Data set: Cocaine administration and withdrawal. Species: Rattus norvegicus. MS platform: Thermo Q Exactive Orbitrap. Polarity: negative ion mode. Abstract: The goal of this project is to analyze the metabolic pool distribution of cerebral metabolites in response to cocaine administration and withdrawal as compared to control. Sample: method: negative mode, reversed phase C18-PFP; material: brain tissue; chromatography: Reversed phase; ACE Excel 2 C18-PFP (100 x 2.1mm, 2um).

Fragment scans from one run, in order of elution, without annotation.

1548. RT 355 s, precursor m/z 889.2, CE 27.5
++++ (above 50% of base peak): m/z 740.7
+++ (15-50%): m/z 741.7; 766.8; 767.7; 825.8; 826.7
++ (4-15%): m/z 726.7; 768.5; 811.5; 852.6
+ (below 4%): m/z 766.0; 810.4

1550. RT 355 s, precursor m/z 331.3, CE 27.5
++++ (above 50% of base peak): m/z 313.4
++ (4-15%): m/z 314.3
+ (below 4%): m/z 331.2

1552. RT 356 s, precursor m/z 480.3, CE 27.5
++++ (above 50% of base peak): m/z 409.4; 424.4
++ (4-15%): m/z 408.5; 423.5
+ (below 4%): m/z 425.2; 437.4

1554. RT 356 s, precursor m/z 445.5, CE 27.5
++++ (above 50% of base peak): m/z 313.3
+++ (15-50%): m/z 314.3; 415.4
++ (4-15%): m/z 191.1; 295.3; 331.3; 416.3; 427.4; 428.5

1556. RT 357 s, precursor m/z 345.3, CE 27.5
++++ (above 50% of base peak): m/z 313.3
+++ (15-50%): m/z 314.3
++ (4-15%): m/z 331.3

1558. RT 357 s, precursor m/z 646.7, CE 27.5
++++ (above 50% of base peak): m/z 365.4; 390.5; 616.6; 627.5
+++ (15-50%): m/z 263.2; 364.4; 366.4; 367.4; 391.5; 392.4; 614.5; 617.7; 628.6; 629.7

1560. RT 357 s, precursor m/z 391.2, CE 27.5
++++ (above 50% of base peak): m/z 299.2
+++ (15-50%): m/z 317.2

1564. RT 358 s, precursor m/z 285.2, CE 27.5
++++ (above 50% of base peak): m/z 174.0; 267.2
+++ (15-50%): m/z 201.2; 268.2
++ (4-15%): m/z 83.0; 109.0; 123.1; 159.1; 161.1; 163.0; 175.1; 189.1; 239.2; 265.1

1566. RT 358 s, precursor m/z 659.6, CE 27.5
++++ (above 50% of base peak): m/z 365.2; 404.4; 627.6; 628.6; 630.7; 641.6
+++ (15-50%): m/z 361.4; 378.4; 379.4; 420.4; 598.6; 612.5; 616.4; 642.6

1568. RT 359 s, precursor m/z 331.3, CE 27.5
++++ (above 50% of base peak): m/z 313.3
+++ (15-50%): m/z 314.2
++ (4-15%): m/z 331.2

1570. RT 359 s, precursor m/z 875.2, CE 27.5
++++ (above 50% of base peak): m/z 741.7; 742.7
+++ (15-50%): m/z 743.8
++ (4-15%): m/z 726.7
+ (below 4%): m/z 727.6

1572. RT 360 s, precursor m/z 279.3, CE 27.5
++++ (above 50% of base peak): m/z 261.2
+++ (15-50%): m/z 262.3
+ (below 4%): m/z 259.2
